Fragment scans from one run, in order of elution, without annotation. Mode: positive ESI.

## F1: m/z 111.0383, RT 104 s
strong (>30%): 99.015 96.006 79.020 74.977

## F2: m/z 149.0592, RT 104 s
strong (>30%): 130.971 130.003 107.049
medium (5-30%): 131.066

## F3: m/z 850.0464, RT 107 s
strong (>30%): 850.050 808.993 807.994 564.991 299.920 248.913 226.996
medium (5-30%): 778.782 544.962 308.952

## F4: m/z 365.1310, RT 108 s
strong (>30%): 365.136 296.162
medium (5-30%): 349.180 341.879 341.184 307.064 255.016 249.968 139.108 127.168

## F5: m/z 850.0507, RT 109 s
strong (>30%): 808.003 675.991
medium (5-30%): 808.122 676.076 675.961 655.965 543.960 372.902 361.970 361.093

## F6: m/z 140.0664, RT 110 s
strong (>30%): 140.069 128.039 121.025 120.982 116.966 102.969 84.959

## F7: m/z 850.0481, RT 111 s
strong (>30%): 850.051 823.737 809.011 808.003 745.927 695.954 552.015 455.939 389.038 300.929

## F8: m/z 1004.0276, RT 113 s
strong (>30%): 943.985
medium (5-30%): 944.136 859.975 850.000 721.600 622.743 545.213 523.947 392.949 235.088

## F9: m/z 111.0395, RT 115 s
strong (>30%): 111.040 96.014 91.942 87.007

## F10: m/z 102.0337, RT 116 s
strong (>30%): 99.531 97.025 90.524

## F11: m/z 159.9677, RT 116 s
strong (>30%): 159.970 144.002 141.955 124.082 97.973
medium (5-30%): 128.952 98.023

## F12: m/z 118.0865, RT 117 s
strong (>30%): 118.086
medium (5-30%): 101.059

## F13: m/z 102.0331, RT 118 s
strong (>30%): 88.026 79.020

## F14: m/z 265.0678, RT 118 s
strong (>30%): 248.129 229.128 225.107 223.060 210.909 208.135 155.142 107.047 84.957 77.060

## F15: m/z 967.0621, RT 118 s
strong (>30%): 922.005 811.907 790.002 449.514
medium (5-30%): 922.999 822.026 694.141 683.108 536.171 411.930

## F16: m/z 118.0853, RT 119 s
strong (>30%): 118.085
medium (5-30%): 102.053

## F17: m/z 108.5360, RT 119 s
strong (>30%): 98.511
medium (5-30%): 98.646
weak (<5%): 86.440

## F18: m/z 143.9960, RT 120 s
strong (>30%): 143.997 126.997 124.956 116.970 111.038 107.086 99.953 84.961 75.044

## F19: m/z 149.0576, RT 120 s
strong (>30%): 131.971 130.964 99.003 88.964

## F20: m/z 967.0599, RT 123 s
strong (>30%): 922.011 698.941
medium (5-30%): 923.034 861.200 629.942 565.965 505.211 446.027 340.905 319.120

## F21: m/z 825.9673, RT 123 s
strong (>30%): 825.964 810.152 722.684 720.863 635.984 498.038 471.914 299.930 253.944 241.140

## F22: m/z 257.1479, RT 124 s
strong (>30%): 257.146 240.233 239.145 214.239 205.007 198.202 197.151 147.075 129.065 111.084

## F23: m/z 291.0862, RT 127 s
strong (>30%): 291.082 289.136 275.251 264.072 205.103 176.051 147.047 139.039 124.045 123.042

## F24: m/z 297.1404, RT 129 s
strong (>30%): 297.137 280.135 279.147 231.163 213.010 176.933 166.058 163.092 161.101 161.022

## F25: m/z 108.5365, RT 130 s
strong (>30%): 100.088 98.017 86.999
medium (5-30%): 98.980

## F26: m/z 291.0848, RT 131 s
strong (>30%): 207.065 189.057 165.052 161.060 147.045 144.099 140.066 139.034 138.095 123.045

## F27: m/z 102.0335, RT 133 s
strong (>30%): 97.028 88.024 79.018

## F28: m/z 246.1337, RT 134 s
strong (>30%): 231.085 230.101 213.158 212.120 211.178 200.128 183.100 164.900 132.029 120.085

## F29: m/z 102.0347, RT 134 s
strong (>30%): 99.531 97.533 97.028 88.020
medium (5-30%): 97.502 86.189

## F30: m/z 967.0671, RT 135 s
strong (>30%): 923.012 922.014 827.147 397.466 277.039 176.065
medium (5-30%): 789.972 741.883 407.051 325.212

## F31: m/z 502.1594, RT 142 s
strong (>30%): 502.154
medium (5-30%): 477.245 382.938 369.134 288.920 275.038 245.157 192.046 174.076 86.099

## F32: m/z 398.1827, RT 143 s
strong (>30%): 398.183 356.830 351.182 345.128 317.133 250.072 241.082 167.071 166.053 132.099

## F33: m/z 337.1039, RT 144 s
strong (>30%): 337.101
medium (5-30%): 335.196 322.315 321.234 319.289 265.026 264.108 215.023 168.078 153.081

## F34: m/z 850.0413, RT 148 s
strong (>30%): 809.013 807.994 806.811 690.281 642.996 597.029 513.407 339.937 321.926 228.911

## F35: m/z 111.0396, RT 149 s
strong (>30%): 99.013 96.010
medium (5-30%): 111.040 97.030 88.023 87.005
weak (<5%): 98.119

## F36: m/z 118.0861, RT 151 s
strong (>30%): 118.086
medium (5-30%): 83.367

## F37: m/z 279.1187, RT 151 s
strong (>30%): 279.120 261.135 260.957 250.090 233.135 191.088 151.086 120.079 99.085 91.052

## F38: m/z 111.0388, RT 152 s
strong (>30%): 99.528 99.013 98.511 90.527

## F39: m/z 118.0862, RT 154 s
strong (>30%): 118.086
medium (5-30%): 98.958

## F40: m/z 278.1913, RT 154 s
strong (>30%): 274.919 244.125 243.123 191.087 187.092 181.125 166.071 153.088 149.031 86.099

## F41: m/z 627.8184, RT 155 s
strong (>30%): 627.814 625.380 486.685 461.726 412.007 410.749 390.231 355.175 221.105 187.109

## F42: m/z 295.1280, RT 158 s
strong (>30%): 295.127 161.068
medium (5-30%): 279.221 253.083 234.972 164.074 149.093 140.003 133.047 97.061

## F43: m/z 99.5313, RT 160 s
strong (>30%): 88.026 80.990

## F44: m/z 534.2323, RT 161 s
strong (>30%): 345.997 337.095 314.088 297.108 282.118 271.098 256.965 213.109 149.060 137.057

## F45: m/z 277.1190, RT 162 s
strong (>30%): 262.975 259.047 247.138 234.111 233.137 231.107 166.089 149.018 143.087 120.081

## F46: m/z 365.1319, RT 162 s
strong (>30%): 365.136 247.082 177.055 86.099
medium (5-30%): 347.200 344.110 282.974 271.099 261.109 238.045

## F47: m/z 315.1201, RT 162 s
strong (>30%): 299.153 247.079 185.131 151.076 150.071 149.059 144.064 83.051
medium (5-30%): 152.038 105.033

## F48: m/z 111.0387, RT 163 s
strong (>30%): 102.033 97.026 88.024 87.004

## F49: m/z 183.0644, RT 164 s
strong (>30%): 183.062 166.102 165.110 159.970 155.072 147.989 141.959 140.049 113.958 95.052

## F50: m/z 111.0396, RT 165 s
strong (>30%): 99.011 98.025 96.012 88.035 78.002
medium (5-30%): 91.026

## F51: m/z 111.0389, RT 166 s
strong (>30%): 108.537 108.016 99.533 98.512 90.530 87.503
medium (5-30%): 102.194 99.509
weak (<5%): 108.779

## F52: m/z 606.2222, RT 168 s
strong (>30%): 606.224 603.874 560.154 466.030 461.987 451.063 365.162 261.109 200.062 181.064

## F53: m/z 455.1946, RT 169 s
strong (>30%): 239.089
medium (5-30%): 442.211 364.167 363.166 241.092 240.093 239.156 229.110 220.075 180.102

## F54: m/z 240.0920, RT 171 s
strong (>30%): 240.092 221.070 163.078
medium (5-30%): 237.763 237.199 235.027 199.006 170.938 107.047

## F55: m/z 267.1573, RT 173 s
strong (>30%): 267.154 258.088 249.114 221.121 141.097 81.941
medium (5-30%): 249.173 248.985 192.109 119.052

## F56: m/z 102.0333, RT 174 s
strong (>30%): 99.528 97.030 88.023
medium (5-30%): 91.849 88.136

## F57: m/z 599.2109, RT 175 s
strong (>30%): 599.203 205.047
medium (5-30%): 509.182 461.035 435.158 371.130 335.098 251.123 215.101 93.068

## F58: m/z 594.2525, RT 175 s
strong (>30%): 323.165 303.106 303.082 197.078
medium (5-30%): 467.236 341.195 319.118 274.985 254.061 167.065

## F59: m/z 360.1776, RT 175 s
strong (>30%): 343.192 303.075 163.073 105.034
medium (5-30%): 270.108 250.084 201.151 181.053 167.072 154.057

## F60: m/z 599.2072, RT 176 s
strong (>30%): 599.204 403.066 249.115
medium (5-30%): 405.180 387.045 321.138 283.154 267.124 231.100 205.047

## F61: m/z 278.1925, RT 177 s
strong (>30%): 278.193 243.159 217.106 203.082 190.037 149.018 143.111 123.083 119.082 91.050

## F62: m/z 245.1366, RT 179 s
strong (>30%): 229.191 229.137 227.130 218.932 211.140 209.929 175.111 169.075 97.991 97.104

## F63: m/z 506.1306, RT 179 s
strong (>30%): 506.133 412.831 405.001 367.243 365.096 271.126 267.173 196.975 187.073 181.086

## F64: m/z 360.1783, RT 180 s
strong (>30%): 340.836 327.223 325.087 323.129 252.078 217.153 164.079 163.076 161.018 149.091

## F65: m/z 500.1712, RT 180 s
strong (>30%): 497.582 483.170 344.101 343.106 331.003 323.069 209.155 181.083 181.049 167.064

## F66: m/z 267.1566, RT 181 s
strong (>30%): 267.154
medium (5-30%): 249.116 222.147 209.129 191.182 187.081 185.137 115.069 113.120 83.087

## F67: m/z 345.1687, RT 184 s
strong (>30%): 325.151 324.098 319.104 273.116 187.078 164.077 163.076 147.081 137.061 86.097

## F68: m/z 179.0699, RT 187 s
strong (>30%): 179.072 163.113 163.077 162.099 162.008 161.055 148.047 133.075 119.050 105.069

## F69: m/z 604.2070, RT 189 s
strong (>30%): 604.206 441.145
medium (5-30%): 601.575 566.050 358.175 340.121 274.030 269.038 192.071 80.951

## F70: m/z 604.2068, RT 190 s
strong (>30%): 604.206 561.099 441.149 185.043
medium (5-30%): 453.054 440.148 387.049 332.070 260.162 176.038

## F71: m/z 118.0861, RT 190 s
strong (>30%): 118.086
medium (5-30%): 118.111 117.968 117.147 116.966

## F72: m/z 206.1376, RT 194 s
strong (>30%): 190.108 189.111 187.998 171.123 171.103 125.094
medium (5-30%): 165.051 149.023
weak (<5%): 90.119

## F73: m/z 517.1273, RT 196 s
strong (>30%): 498.491 459.244 427.277 377.152 357.055 319.100 298.081 207.047 183.113 181.048

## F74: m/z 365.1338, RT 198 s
strong (>30%): 365.134 347.318 346.104 346.008 305.923 192.106 123.041
medium (5-30%): 332.230 284.065 248.136

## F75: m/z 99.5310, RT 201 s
strong (>30%): 88.022 81.522

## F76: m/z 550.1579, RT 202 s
strong (>30%): 550.157
medium (5-30%): 526.980 526.339 496.549 448.929 354.109 274.873 203.079 147.045 139.087

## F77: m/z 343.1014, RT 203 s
strong (>30%): 326.195 325.098 311.150 293.173 171.120 171.089 166.023 163.068 125.063 107.080

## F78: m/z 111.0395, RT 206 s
strong (>30%): 111.042 109.032 103.013 102.031 100.011 99.012 97.012 90.010 87.001
medium (5-30%): 100.112

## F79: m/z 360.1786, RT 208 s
strong (>30%): 343.159 201.058 167.072 164.083 163.075 109.063 105.036
medium (5-30%): 265.100 234.890 182.111

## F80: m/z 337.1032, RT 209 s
strong (>30%): 337.108 319.157 296.199 235.982 221.076 168.997 150.083 127.071 125.096 107.953

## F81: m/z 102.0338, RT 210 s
strong (>30%): 97.030 88.023 84.961
medium (5-30%): 91.028 79.954

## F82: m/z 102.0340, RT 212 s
strong (>30%): 88.025 84.962 79.016 77.988

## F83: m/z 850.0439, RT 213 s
strong (>30%): 850.045 807.987 805.638 675.978 627.127 546.151 271.086 269.152 233.154 181.064

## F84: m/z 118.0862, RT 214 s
strong (>30%): 118.086
medium (5-30%): 80.947

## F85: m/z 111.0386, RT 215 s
strong (>30%): 111.038 109.016 99.014 88.020 87.005
medium (5-30%): 108.028

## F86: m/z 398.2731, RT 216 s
strong (>30%): 398.276 103.073
medium (5-30%): 396.734 382.261 273.106 261.163 191.127 173.119 142.166 133.084

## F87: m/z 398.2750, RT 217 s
strong (>30%): 398.270
medium (5-30%): 381.265 319.118 297.193 217.144 181.047 135.040 133.102 115.075 100.049

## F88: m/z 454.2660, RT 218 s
strong (>30%): 454.261 452.271 437.242 326.073 318.146 287.058 283.084 193.066 179.106 175.111

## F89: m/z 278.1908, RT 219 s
strong (>30%): 278.188 251.022 246.133 221.996 218.112 186.983 155.045 148.083 143.111 91.058

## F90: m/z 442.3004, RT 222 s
strong (>30%): 442.301 367.246 189.107 103.077
medium (5-30%): 424.189 271.057 217.147 174.898 147.103 129.088

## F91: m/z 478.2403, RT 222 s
strong (>30%): 281.154 211.073
medium (5-30%): 463.248 446.246 282.162 235.088 180.089 173.058 107.049 97.029

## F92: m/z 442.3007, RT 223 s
strong (>30%): 402.257 289.086 232.195 211.094 196.075 183.132 156.119 109.070 103.078 89.060

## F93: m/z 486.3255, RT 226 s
strong (>30%): 486.326
medium (5-30%): 469.306 468.974 333.143 323.151 310.109 272.079 129.089 103.075 87.042

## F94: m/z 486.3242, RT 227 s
strong (>30%): 451.266 451.228 391.107 383.206 347.181 287.169 274.033 271.079 129.090 101.059

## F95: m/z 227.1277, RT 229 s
strong (>30%): 227.125 209.154 167.069 115.071 99.039
medium (5-30%): 210.165 199.011 177.058 149.057 105.032

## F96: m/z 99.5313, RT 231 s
strong (>30%): 99.530 88.022 81.520 79.021

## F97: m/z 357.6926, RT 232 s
strong (>30%): 336.271 241.943 233.002 219.079 184.073 179.044 163.072 152.057
medium (5-30%): 165.084 103.075

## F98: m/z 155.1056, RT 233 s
strong (>30%): 155.104 137.969 137.099 131.972 127.136 113.961 109.122 95.086 85.032
medium (5-30%): 136.953

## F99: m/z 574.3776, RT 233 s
strong (>30%): 574.379 372.913 248.086 209.083 103.074
medium (5-30%): 269.087 259.207 195.066 175.082 173.120

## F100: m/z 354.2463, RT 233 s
strong (>30%): 354.251 337.227 335.211 332.211 329.139 262.173 191.124 151.108 147.100 103.074

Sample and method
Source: Homo sapiens
Mass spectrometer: maXis
Material: skin swab, Armpit
Time: week 9
Method: C18 positive ESI, maXis Q-TOF
Treatment: personal products resumed
Clinical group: healthy
Project: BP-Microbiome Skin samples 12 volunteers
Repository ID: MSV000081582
